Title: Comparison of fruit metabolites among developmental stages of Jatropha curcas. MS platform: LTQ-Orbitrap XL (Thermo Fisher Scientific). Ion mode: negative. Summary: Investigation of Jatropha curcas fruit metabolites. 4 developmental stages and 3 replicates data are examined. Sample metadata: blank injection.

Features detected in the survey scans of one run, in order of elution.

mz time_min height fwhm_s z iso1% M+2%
451.290 50.98 3.8e4 39 - - -
1323.650 50.98 3.6e4 41 - - -
904.412 50.98 3.5e4 16 - - -
1358.095 50.98 3.5e4 30 - - -
566.343 50.98 3.3e4 23 - - -
312.171 51.01 4.8e4 20 - - -
1302.967 51.01 4.0e4 20 - - -
837.288 51.01 3.0e4 13 - - -
1305.949 51.04 5.0e4 14 - - -
1068.702 51.04 4.4e4 18 - - -
593.274 51.04 4.1e4 64 - - -
729.496 51.04 3.8e4 21 - - -
1359.170 51.04 3.2e4 13 - - -
969.769 51.04 3.1e4 18 - - -
469.293 51.07 5.6e4 56 - - -
351.101 51.07 5.4e4 195 - - -
389.234 51.07 5.4e4 41 - - -
515.281 51.07 3.8e4 30 - - -
264.967 51.07 2.8e4 16 - - -
759.387 51.10 6.4e4 25 - - -
885.552 51.10 4.8e4 39 - - -
743.507 51.10 4.4e4 14 - - -
828.584 51.10 4.3e4 23 - - -
521.219 51.10 3.5e4 14 - - -
1221.817 51.10 3.1e4 21 1 91 -
323.189 51.10 2.9e4 20 - - -
280.982 51.10 2.8e4 14 - - -
124.980 51.13 6.2e4 66 - - -
1405.943 51.13 5.3e4 14 - - -
577.018 51.13 4.1e4 21 - - -
1156.512 51.13 4.1e4 23 - - -
520.331 51.13 4.1e4 9 - - -
649.364 51.13 4.1e4 29 - - -
514.306 51.16 4.9e4 34 - - -
576.855 51.16 4.6e4 13 - - -
1120.761 51.16 3.4e4 14 - - -
598.314 51.19 5.0e4 36 - - -
760.377 51.19 4.7e4 64 - - -
927.823 51.19 3.9e4 11 - - -
553.250 51.19 3.7e4 21 - - -
723.525 51.19 3.7e4 20 - - -
1009.776 51.22 6.0e4 98 - - -
725.545 51.22 4.3e4 23 - - -
537.291 51.22 3.9e4 20 - - -
297.243 51.25 5.3e4 75 - - -
1009.578 51.25 4.6e4 36 - - -
519.316 51.25 4.3e4 21 - - -
340.203 51.25 4.3e4 14 - - -
592.281 51.25 4.1e4 14 - - -
443.259 51.25 3.8e4 13 - - -
1451.795 51.25 3.5e4 27 - - -
188.683 51.25 3.4e4 63 - - -
799.533 51.28 3.7e4 14 - - -
1285.150 51.28 3.5e4 20 - - -
735.450 51.28 3.0e4 14 - - -
528.292 51.31 5.9e4 63 - - -
471.264 51.31 5.5e4 102 - - -
852.514 51.31 2.8e4 14 - - -
350.109 51.34 6.9e4 55 - - -
627.268 51.34 6.9e4 88 - - -
467.373 51.34 6.1e4 52 - - -
389.235 51.34 4.8e4 32 - - -
681.540 51.34 4.4e4 25 - - -
964.505 51.34 4.2e4 41 - - -
708.534 51.37 4.2e4 47 - - -
441.931 51.37 4.1e4 21 - - -
1127.465 51.37 3.3e4 16 - - -
840.575 51.37 3.3e4 36 - - -
450.315 51.40 6.2e4 66 - - -
705.515 51.40 4.6e4 9 - - -
481.283 51.40 4.2e4 73 - - -
1251.866 51.40 3.8e4 43 - - -
1200.688 51.40 3.6e4 30 - - -
244.145 51.40 3.5e4 13 - - -
309.174 51.40 3.0e4 25 - - -
537.291 51.43 5.0e4 43 - - -
165.954 51.43 4.6e4 54 - - -
1216.696 51.43 3.3e4 11 - - -
1011.574 51.43 3.3e4 20 - - -
380.128 51.43 3.1e4 11 - - -
440.280 51.46 5.9e4 25 - - -
630.959 51.46 5.8e4 93 - - -
112.986 51.46 4.5e4 34 - - -
1086.823 51.46 4.3e4 20 - - -
896.584 51.46 3.8e4 25 - - -
1327.047 51.49 5.5e4 136 - - -
1088.843 51.49 5.0e4 27 - - -
566.343 51.49 4.8e4 38 - - -
1070.663 51.49 4.8e4 48 - - -
577.068 51.49 4.3e4 18 - - -
1087.840 51.49 3.1e4 23 - - -
729.496 51.49 3.0e4 25 - - -
705.245 51.52 5.1e4 41 - - -
1305.949 51.52 4.6e4 11 - - -
505.232 51.52 4.3e4 32 - - -
577.082 51.52 4.3e4 16 - - -
756.528 51.52 3.6e4 14 - - -
304.100 51.52 3.1e4 27 - - -
717.584 51.55 5.4e4 45 - - -
445.249 51.55 5.2e4 30 - - -
